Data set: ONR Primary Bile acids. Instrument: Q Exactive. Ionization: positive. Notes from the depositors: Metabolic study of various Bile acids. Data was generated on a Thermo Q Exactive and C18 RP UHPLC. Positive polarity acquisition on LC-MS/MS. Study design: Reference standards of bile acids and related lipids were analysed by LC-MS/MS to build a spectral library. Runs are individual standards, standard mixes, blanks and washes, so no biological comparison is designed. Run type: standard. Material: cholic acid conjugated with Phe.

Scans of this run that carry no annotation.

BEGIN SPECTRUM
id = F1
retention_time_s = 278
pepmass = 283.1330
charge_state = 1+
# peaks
[84.960]=69, [102.970]=8
[200.771]=7, [260.117]=100
[278.127]=29
END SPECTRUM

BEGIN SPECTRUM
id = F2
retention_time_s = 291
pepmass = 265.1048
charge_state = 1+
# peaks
[84.960]=3, [132.009]=3
[159.990]=3, [207.136]=3
[265.104]=100
END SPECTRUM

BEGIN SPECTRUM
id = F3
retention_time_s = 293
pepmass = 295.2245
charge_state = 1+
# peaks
[113.060]=4, [165.078]=8
[237.111]=5, [295.224]=100
END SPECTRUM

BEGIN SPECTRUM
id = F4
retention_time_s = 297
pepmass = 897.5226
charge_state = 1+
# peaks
[80.948]=100, [431.276]=8
[453.258]=36, [489.235]=69
[490.238]=8
END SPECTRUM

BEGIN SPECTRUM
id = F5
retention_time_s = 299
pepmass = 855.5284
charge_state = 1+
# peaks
[411.222]=10, [429.233]=13
[447.242]=74, [448.241]=4
[465.252]=100, [466.255]=10
[483.261]=6
END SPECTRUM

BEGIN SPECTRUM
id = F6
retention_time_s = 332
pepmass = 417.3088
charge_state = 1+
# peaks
[119.085]=100, [120.089]=55
[121.092]=6, [145.153]=5
[309.223]=5, [417.308]=54
END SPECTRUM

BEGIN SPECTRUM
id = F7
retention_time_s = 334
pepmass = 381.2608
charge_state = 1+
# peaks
[80.948]=4, [132.909]=3
[171.063]=32, [173.079]=5
[238.957]=3, [365.425]=3
[381.260]=100
END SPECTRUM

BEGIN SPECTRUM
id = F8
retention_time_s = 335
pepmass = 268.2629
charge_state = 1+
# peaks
[57.070]=46, [80.948]=3
[97.029]=3, [135.081]=3
[153.090]=3, [181.086]=62
[209.153]=5, [213.112]=100
[226.251]=4, [237.149]=5
[268.263]=45
END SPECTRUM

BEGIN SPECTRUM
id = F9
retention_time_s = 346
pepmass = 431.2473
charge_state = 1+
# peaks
[73.047]=16, [80.948]=9
[91.057]=100, [187.009]=10
[239.248]=8, [344.976]=57
[345.976]=13, [413.237]=37
[431.249]=44
END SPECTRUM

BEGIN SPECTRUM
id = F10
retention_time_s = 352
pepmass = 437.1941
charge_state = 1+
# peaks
[259.189]=1, [303.119]=11
[437.193]=100
END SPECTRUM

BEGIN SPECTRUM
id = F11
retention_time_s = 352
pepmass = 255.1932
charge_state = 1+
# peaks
[84.960]=31, [121.029]=6
[158.928]=7, [176.938]=25
[186.922]=8, [194.949]=12
[195.138]=13, [199.095]=39
[204.933]=23, [214.918]=8
[222.943]=12, [232.928]=50
[250.939]=35, [255.192]=100
END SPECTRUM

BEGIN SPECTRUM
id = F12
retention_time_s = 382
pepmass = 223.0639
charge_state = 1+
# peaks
[62.942]=4, [84.960]=7
[91.057]=5, [141.925]=5
[150.823]=5, [151.061]=4
[153.960]=7, [155.975]=25
[177.957]=9, [200.972]=11
[207.032]=11, [215.910]=5
[223.064]=100
END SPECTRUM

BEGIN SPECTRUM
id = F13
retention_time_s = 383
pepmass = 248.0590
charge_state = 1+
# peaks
[80.948]=5, [118.978]=4
[124.087]=100, [125.090]=6
[154.037]=4, [225.043]=44
[227.023]=8, [242.904]=4
END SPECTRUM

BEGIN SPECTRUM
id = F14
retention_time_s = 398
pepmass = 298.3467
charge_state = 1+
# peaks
[272.897]=6, [298.346]=100
END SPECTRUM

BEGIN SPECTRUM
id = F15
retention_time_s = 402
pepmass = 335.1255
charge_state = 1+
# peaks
[67.031]=5, [80.948]=6
[93.932]=5, [154.146]=6
[180.146]=5, [271.255]=6
[294.934]=6, [335.124]=100
END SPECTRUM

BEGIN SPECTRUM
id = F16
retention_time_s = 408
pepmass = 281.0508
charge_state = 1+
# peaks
[55.927]=24, [82.945]=100
[91.057]=44, [101.131]=22
[167.896]=24, [194.133]=25
[207.044]=22, [222.937]=30
[266.999]=97, [281.051]=61
END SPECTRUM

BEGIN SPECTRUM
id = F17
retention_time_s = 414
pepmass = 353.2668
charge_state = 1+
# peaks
[80.948]=5, [230.140]=12
[305.947]=3, [353.266]=100
END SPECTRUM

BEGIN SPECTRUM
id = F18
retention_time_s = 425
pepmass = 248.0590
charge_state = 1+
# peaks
[80.948]=3, [124.087]=100
[125.091]=11, [165.112]=3
[196.071]=3, [206.844]=3
[225.043]=31, [227.021]=6
END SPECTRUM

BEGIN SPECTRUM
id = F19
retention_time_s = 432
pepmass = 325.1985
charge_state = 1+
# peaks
[69.070]=4, [71.086]=5
[114.891]=4, [325.199]=100
END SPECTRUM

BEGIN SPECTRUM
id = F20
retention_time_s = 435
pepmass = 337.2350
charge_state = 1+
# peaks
[54.952]=5, [80.948]=26
[88.090]=6, [337.236]=100
END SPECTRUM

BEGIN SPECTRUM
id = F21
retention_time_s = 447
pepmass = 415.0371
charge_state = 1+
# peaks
[63.950]=4, [73.047]=26
[80.948]=5, [91.057]=100
[127.052]=4, [127.887]=5
[344.976]=63, [415.036]=22
END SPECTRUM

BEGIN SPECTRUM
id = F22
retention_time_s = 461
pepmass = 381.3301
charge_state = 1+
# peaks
[80.948]=5, [81.035]=3
[118.909]=3, [129.048]=20
[145.042]=25, [161.098]=4
[171.804]=3, [381.330]=100
END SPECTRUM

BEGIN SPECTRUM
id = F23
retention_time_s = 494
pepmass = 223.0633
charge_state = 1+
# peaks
[73.047]=4, [91.057]=13
[102.948]=1, [153.958]=1
[155.974]=6, [164.930]=1
[177.956]=4, [190.999]=1
[192.979]=1, [200.972]=4
[207.031]=12, [209.011]=7
[210.991]=1, [223.063]=100
END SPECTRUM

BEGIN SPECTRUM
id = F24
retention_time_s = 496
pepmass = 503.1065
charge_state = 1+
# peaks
[73.047]=11, [91.057]=37
[149.045]=19, [167.055]=53
[239.095]=7, [281.051]=11
[283.029]=5, [299.060]=100
[300.062]=14, [344.977]=18
[359.029]=11, [415.035]=5
END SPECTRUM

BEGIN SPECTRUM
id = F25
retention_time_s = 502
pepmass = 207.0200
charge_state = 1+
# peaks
[80.948]=5, [113.964]=8
[114.965]=4, [115.964]=100
[116.053]=4, [116.972]=4
[124.087]=4, [131.974]=5
[133.975]=42, [156.991]=5
[165.113]=9, [165.991]=12
[184.002]=17
END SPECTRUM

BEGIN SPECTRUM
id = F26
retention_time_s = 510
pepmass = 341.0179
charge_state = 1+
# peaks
[73.047]=16, [91.057]=100
[236.754]=6, [317.257]=7
END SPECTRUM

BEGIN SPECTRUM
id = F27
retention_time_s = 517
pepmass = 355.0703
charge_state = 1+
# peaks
[61.011]=4, [73.047]=26
[75.026]=4, [79.021]=15
[91.057]=100, [93.036]=20
[95.016]=28, [117.073]=16
[131.088]=10, [268.979]=11
[285.009]=48, [303.019]=5
[331.303]=6, [355.070]=33
END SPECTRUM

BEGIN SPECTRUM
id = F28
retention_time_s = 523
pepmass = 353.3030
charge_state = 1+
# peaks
[71.022]=3, [71.086]=4
[75.026]=6, [79.021]=15
[80.948]=4, [93.037]=15
[95.016]=32, [117.073]=16
[131.089]=15, [230.140]=15
[331.302]=4, [353.302]=100
END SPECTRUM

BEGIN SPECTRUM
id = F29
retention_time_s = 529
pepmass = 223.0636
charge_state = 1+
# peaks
[55.924]=2, [73.047]=2
[91.057]=10, [137.964]=3
[153.959]=8, [155.975]=29
[156.983]=4, [159.969]=3
[177.956]=21, [200.973]=26
[207.032]=10, [209.011]=9
[223.064]=100
END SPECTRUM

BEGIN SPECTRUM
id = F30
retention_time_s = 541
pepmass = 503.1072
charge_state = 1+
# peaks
[73.047]=10, [91.057]=28
[149.045]=18, [167.055]=61
[239.096]=5, [281.051]=11
[299.061]=100, [300.062]=14
[344.978]=11, [359.029]=4
[415.039]=4
END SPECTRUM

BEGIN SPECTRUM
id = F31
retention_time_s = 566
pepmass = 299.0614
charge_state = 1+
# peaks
[91.057]=8, [118.897]=5
[139.885]=5, [171.819]=5
[249.990]=4, [284.031]=17
[285.029]=24, [299.061]=100
END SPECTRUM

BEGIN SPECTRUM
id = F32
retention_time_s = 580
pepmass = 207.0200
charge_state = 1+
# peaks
[115.964]=100, [116.972]=4
[133.975]=43, [156.990]=6
[165.991]=8, [184.001]=17
END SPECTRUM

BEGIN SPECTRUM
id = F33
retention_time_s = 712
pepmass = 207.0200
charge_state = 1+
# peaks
[115.964]=100, [116.973]=4
[133.975]=36, [148.087]=3
[156.991]=4, [165.113]=4
[165.991]=8, [184.001]=13
END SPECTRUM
